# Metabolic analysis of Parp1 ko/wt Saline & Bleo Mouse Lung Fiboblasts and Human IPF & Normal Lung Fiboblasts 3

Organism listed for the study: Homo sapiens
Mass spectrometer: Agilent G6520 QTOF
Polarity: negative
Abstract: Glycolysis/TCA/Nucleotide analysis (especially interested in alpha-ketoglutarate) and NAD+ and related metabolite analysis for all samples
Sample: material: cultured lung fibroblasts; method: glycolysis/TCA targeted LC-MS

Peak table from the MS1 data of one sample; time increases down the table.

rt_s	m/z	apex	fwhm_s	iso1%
96	315.234	7.0e2	6	-
96	209.068	6.7e2	22	-
96	142.019	5.5e2	29	-
96	1022.216	5.4e2	12	67
97	709.938	6.7e2	17	-
97	224.163	6.7e2	5	-
97	875.170	5.9e2	11	-
97	211.063	5.7e2	31	-
97	163.060	5.5e2	7	-
97	803.158	4.9e2	8	74
98	301.040	1.1e3	8	-
98	415.094	1.1e3	9	-
98	177.040	1.0e3	25	-
98	358.012	9.7e2	6	-
98	445.082	9.6e2	12	-
98	282.997	8.1e2	8	-
98	311.077	7.4e2	7	-
98	357.929	7.2e2	16	-
98	735.146	5.7e2	8	-
98	401.040	4.8e2	7	-
99	151.050	8.6e2	7	-
99	301.033	8.1e2	7	-
99	651.116	7.1e2	11	-
99	242.176	5.9e2	11	-
99	661.127	5.3e2	8	-
99	726.134	5.2e2	10	-
99	416.089	5.1e2	9	-
99	587.105	4.9e2	6	-
100	433.067	1.0e3	8	-
100	305.020	9.9e2	11	-
100	176.990	9.7e2	22	-
100	425.070	8.3e2	6	-
100	286.101	7.2e2	30	-
100	999.013	6.6e2	19	-
100	828.995	5.2e2	6	-
100	1005.007	4.9e2	10	-
100	952.020	4.8e2	12	-
101	501.089	8.2e2	5	-
101	435.072	6.5e2	7	-
101	192.957	4.9e2	26	-
102	113.020	5.1e2	10	-
104	271.083	8.7e2	48	-
104	121.029	8.0e2	16	-
104	250.043	6.3e2	13	-
105	227.200	8.8e2	5	-
105	431.175	4.9e2	7	-
106	345.086	1.0e3	7	-
106	325.022	8.2e2	7	-
106	339.027	5.8e2	7	-
106	607.380	5.8e2	24	-
106	486.246	5.8e2	10	-
107	263.050	9.3e2	7	-
107	195.810	9.3e2	19	-
107	388.128	8.9e2	14	-
107	1063.022	6.1e2	28	-
107	513.293	5.8e2	24	-
108	210.930	6.5e2	15	-
108	232.924	5.5e2	13	-
108	709.943	5.3e2	7	-
109	501.258	5.6e2	9	-
109	663.354	5.6e2	15	-
110	487.280	8.3e2	12	-
110	472.243	6.6e2	13	-
110	269.246	6.1e2	14	-
111	661.369	7.9e2	17	-
111	1023.203	7.1e2	12	-
111	199.804	6.1e2	19	-
111	489.285	5.2e2	17	-
112	501.082	8.3e2	15	-
112	663.345	6.5e2	8	-
112	587.107	6.0e2	15	-
112	735.143	5.7e2	5	76
112	577.105	5.4e2	5	-
113	433.068	1.0e3	6	-
113	1176.234	9.8e2	34	43
113	662.128	5.8e2	11	-
113	1097.234	5.1e2	17	-
113	867.990	4.8e2	23	-
114	581.101	7.8e2	6	-
114	1080.010	6.7e2	29	-
114	810.168	6.4e2	12	74
114	989.015	5.3e2	4	-
115	197.807	9.7e2	24	-
115	875.168	7.0e2	18	-
115	475.062	6.6e2	6	-
115	305.018	6.3e2	8	-
116	470.254	7.6e2	27	-
116	1170.246	6.1e2	12	-
116	192.068	6.0e2	23	-
117	576.105	8.2e2	19	-
117	459.117	7.8e2	8	-
117	130.088	7.6e2	19	-
117	800.153	7.4e2	32	-
117	804.151	5.6e2	8	-
118	342.073	1.0e3	33	-
118	389.066	6.8e2	14	-
118	269.041	6.4e2	27	-
118	952.196	4.9e2	17	90
119	496.097	5.3e2	25	-
119	312.080	5.2e2	8	-
120	281.246	1.0e3	21	-
120	730.138	9.7e2	12	-
120	877.179	7.5e2	32	78
120	136.934	6.6e2	19	-
120	882.029	5.9e2	30	-
120	494.298	5.4e2	8	-
120	657.115	5.2e2	28	-
120	476.059	5.2e2	6	-
121	281.110	7.9e2	15	-
121	450.061	6.0e2	9	-
121	515.286	5.7e2	8	-
122	581.097	1.0e3	29	-
122	459.116	8.2e2	29	-
122	579.066	6.0e2	17	-
122	909.057	5.3e2	8	-
123	416.089	8.4e2	11	-
123	959.194	6.6e2	12	-
124	376.041	9.3e2	20	-
124	211.062	6.8e2	8	-
125	951.195	7.1e2	18	-
125	549.071	5.6e2	15	-
125	879.176	5.5e2	31	-
125	809.163	5.5e2	16	55
125	268.059	5.0e2	16	-
126	435.063	1.1e3	18	-
126	283.084	9.0e2	30	-
126	521.082	8.1e2	24	-
126	205.161	7.8e2	10	-
127	506.050	9.9e2	29	-
127	361.052	9.7e2	14	-
127	507.060	9.4e2	21	-
127	417.094	8.2e2	14	-
127	804.159	7.8e2	25	-
127	1096.238	7.4e2	15	-
127	321.059	6.9e2	17	-
127	582.100	6.6e2	13	-
127	134.959	5.8e2	11	-
127	426.070	5.4e2	25	-
127	402.045	5.1e2	12	-
128	495.092	1.1e3	28	-
128	581.090	8.4e2	7	-
128	167.154	8.4e2	30	-
128	302.031	7.4e2	15	-
128	268.054	7.2e2	22	-
128	198.056	6.2e2	17	-
128	189.006	6.1e2	8	-
128	450.069	5.1e2	16	-
129	953.190	5.3e2	10	-
130	130.086	6.5e2	9	-
130	192.958	6.1e2	12	-
130	89.043	5.2e2	16	-
130	299.247	4.8e2	24	-
131	121.030	9.0e2	9	-
131	475.058	8.9e2	23	-
131	656.122	6.6e2	32	-
131	436.065	6.3e2	30	-
131	113.020	5.7e2	40	-
131	569.116	4.8e2	14	-
132	446.082	1.0e3	30	-
132	805.157	6.6e2	29	-
132	951.184	5.8e2	8	-
132	187.096	4.9e2	8	-
133	181.049	1.0e3	21	-
133	491.002	9.7e2	24	-
133	281.104	9.0e2	14	-
133	730.143	6.9e2	18	-
133	731.135	6.8e2	30	-
133	208.078	5.2e2	5	-
134	416.983	1.0e3	17	94
134	298.205	8.9e2	7	-
134	283.995	7.4e2	8	-
134	726.144	6.3e2	20	-
134	960.980	5.4e2	6	-
134	569.109	5.1e2	14	-
135	171.101	9.4e2	23	-
135	152.008	8.0e2	30	-
135	501.090	6.9e2	13	-
135	421.077	5.6e2	22	-
136	417.083	1.1e3	7	-
136	132.980	8.5e2	27	-
136	205.157	7.3e2	24	-
136	340.988	6.2e2	20	-
137	792.574	6.1e2	22	-
137	244.055	5.4e2	5	-
138	261.059	1.1e3	10	-
138	199.169	6.2e2	37	-
138	208.072	6.2e2	5	-
138	969.005	6.0e2	13	-
138	279.231	5.1e2	9	-
139	219.176	4.9e2	10	-
142	158.079	6.1e2	14	-
144	502.081	9.4e2	9	-
144	469.943	9.2e2	18	-
144	884.183	8.1e2	11	-
144	870.448	7.7e2	6	-
144	1036.068	6.4e2	21	-
144	392.825	5.2e2	6	-
144	729.992	4.8e2	12	-
145	809.170	9.1e2	13	-
145	183.004	8.9e2	40	-
145	705.107	8.2e2	10	-
145	853.139	7.8e2	11	72
145	513.091	7.5e2	10	-
145	424.789	6.8e2	9	-
145	94.924	6.7e2	21	-
145	984.990	6.4e2	28	-
145	929.157	5.8e2	10	-
145	881.204	5.3e2	10	71
145	813.150	5.2e2	9	-
145	306.995	5.2e2	5	-
145	664.125	5.0e2	7	-
145	877.000	5.0e2	8	-
145	634.078	5.0e2	10	-
146	735.144	1.0e3	10	60
146	481.963	9.5e2	15	-
146	840.006	9.2e2	22	-
146	631.078	8.5e2	11	-
146	883.185	8.1e2	11	-
146	810.167	7.8e2	14	-
146	781.114	7.7e2	15	-
146	722.383	7.2e2	9	-
146	589.102	7.1e2	11	-
146	158.083	6.0e2	46	-
146	716.973	5.1e2	20	-
147	707.092	9.8e2	9	-
147	978.975	9.3e2	23	-
147	661.129	8.4e2	11	64
147	633.078	7.3e2	8	-
147	503.964	6.6e2	29	-
147	129.093	5.2e2	9	-
147	1015.984	5.0e2	35	-
147	962.996	4.9e2	26	-
148	351.049	8.6e2	30	-
148	801.159	6.3e2	7	-
148	935.966	6.0e2	13	-
148	277.027	5.9e2	9	-
148	812.155	5.5e2	13	-
149	112.986	6.0e2	16	-
150	942.010	6.8e2	7	-
150	557.056	4.9e2	18	-
150	588.110	4.8e2	8	-
151	603.958	1.1e3	23	-
151	390.828	9.4e2	9	-
151	882.995	6.8e2	31	-
151	1005.006	6.7e2	87	-
151	197.062	6.1e2	31	-
152	303.232	7.0e2	35	-
152	885.974	5.5e2	15	-
153	311.164	1.0e3	42	-
153	709.940	9.0e2	21	-
153	968.996	7.5e2	24	-
153	117.928	6.8e2	11	-
153	392.829	6.6e2	10	-
153	609.947	6.3e2	16	-
154	284.265	1.1e3	7	-
154	317.081	1.0e3	10	-
154	300.038	7.3e2	6	-
154	924.045	5.8e2	23	-
155	226.025	1.0e3	8	-
155	211.131	8.6e2	5	-
155	236.178	5.9e2	6	-
155	341.073	5.5e2	7	-
155	692.973	5.4e2	18	-
156	129.090	1.0e3	40	-
156	792.571	6.4e2	9	-
156	93.019	5.1e2	6	-
157	132.899	1.1e3	17	-
157	994.027	6.4e2	46	-
157	209.075	5.1e2	11	-
157	322.962	5.0e2	7	-
158	151.050	9.3e2	23	-
158	300.044	8.9e2	8	-
158	137.890	8.7e2	29	-
158	197.809	6.2e2	15	-
158	359.062	6.1e2	13	-
159	171.100	8.9e2	8	-
159	347.006	7.2e2	28	-
159	130.086	5.0e2	9	-
160	193.056	8.6e2	8	-
160	116.072	5.9e2	23	-
160	192.070	5.1e2	5	-
161	226.028	8.6e2	11	-
161	269.247	8.2e2	32	-
161	1090.234	7.6e2	8	-
161	265.149	7.2e2	15	-
163	165.157	8.5e2	10	-
163	1165.259	5.1e2	8	68
164	1089.241	1.0e3	21	-
164	264.158	5.7e2	9	-
164	1163.247	5.6e2	12	-
166	258.916	6.1e2	16	-
167	249.974	5.1e2	29	-
169	347.011	7.9e2	21	-
169	209.068	6.7e2	9	-
170	174.991	7.4e2	11	-
170	968.996	5.1e2	6	-
171	225.074	9.8e2	13	-
171	269.248	9.3e2	12	-
171	1010.018	5.4e2	82	-
172	316.071	8.8e2	12	-
172	248.045	6.8e2	4	-
172	201.039	6.2e2	10	-
173	242.172	5.6e2	10	-
173	195.809	5.5e2	32	-
175	179.056	5.0e2	8	-
176	248.041	7.8e2	8	-
177	311.169	8.1e2	17	-
178	183.004	7.5e2	15	-
178	984.998	5.4e2	23	-
179	171.101	1.0e3	33	-
179	293.176	4.9e2	25	-
180	274.050	6.6e2	21	-
181	174.989	7.9e2	15	-
182	265.148	7.6e2	25	-
182	197.807	6.4e2	25	-
182	303.234	4.8e2	8	-
182	724.484	4.8e2	9	-
183	235.180	1.0e3	24	-
183	330.914	6.1e2	6	-
183	872.179	5.8e2	21	-
183	262.063	5.3e2	14	-
183	129.053	5.2e2	10	-
183	345.087	5.1e2	6	-
183	372.064	4.8e2	9	-
185	177.039	5.8e2	25	-
185	138.019	5.4e2	10	-
186	250.037	6.5e2	16	-
188	258.921	8.1e2	31	-
188	347.013	7.2e2	6	-
188	269.248	6.2e2	10	-
189	725.517	6.9e2	19	-
190	258.916	7.0e2	10	-
190	968.996	5.8e2	14	-
190	211.067	5.4e2	5	-
190	116.075	5.4e2	17	-
190	192.957	5.2e2	18	-
191	316.068	7.7e2	28	-
191	130.088	6.2e2	40	-
192	262.064	7.3e2	6	-
192	151.052	7.0e2	17	-
193	1176.233	1.1e3	41	-
193	274.053	8.7e2	10	-
193	209.066	6.2e2	13	-
193	983.289	5.0e2	11	-
194	113.021	7.8e2	54	-
194	211.062	5.5e2	8	-
195	183.005	8.7e2	26	-
195	935.961	6.3e2	8	-
195	387.017	5.9e2	10	-
196	235.180	8.6e2	42	-
196	481.959	7.1e2	22	-
196	92.927	7.0e2	12	-
196	709.939	6.9e2	75	-
196	984.995	6.3e2	26	-
196	960.981	5.7e2	14	-
196	250.040	5.6e2	11	-
196	942.010	4.9e2	13	-
197	757.987	6.6e2	7	-
197	469.945	6.5e2	36	-
197	177.040	6.5e2	11	-
198	271.085	6.6e2	10	-
199	274.050	1.0e3	9	-
199	199.169	1.0e3	24	-
199	174.992	1.0e3	22	-
199	380.989	7.5e2	29	-
199	280.980	6.4e2	14	-
199	422.990	5.7e2	8	-
199	421.221	5.6e2	13	-
200	258.918	8.1e2	6	-
200	269.244	7.4e2	17	-
200	116.071	5.4e2	20	-
200	112.987	4.8e2	10	-
201	315.078	8.0e2	16	-
201	225.076	7.0e2	4	-
202	435.080	5.8e2	28	-
202	215.035	5.3e2	14	-
202	828.995	5.2e2	7	-
203	305.015	1.0e3	48	-
204	329.088	8.3e2	4	-
204	757.978	8.3e2	27	-
205	969.001	5.9e2	23	-
205	187.095	4.9e2	23	-
206	1016.232	6.1e2	10	-
208	299.014	8.0e2	8	-
208	1006.973	5.4e2	23	-
208	185.153	5.1e2	22	-
208	249.975	5.0e2	12	-
209	242.173	6.1e2	15	-
210	225.080	7.8e2	11	-
210	388.128	4.9e2	11	-
211	305.019	9.8e2	7	-
211	166.043	6.8e2	12	-
211	339.200	5.6e2	16	-
212	174.991	9.5e2	26	-
212	258.921	9.2e2	20	-
212	211.061	5.5e2	7	-
213	286.102	7.0e2	70	-
214	871.175	5.0e2	28	-
215	128.036	9.6e2	12	-
215	276.047	5.0e2	4	-
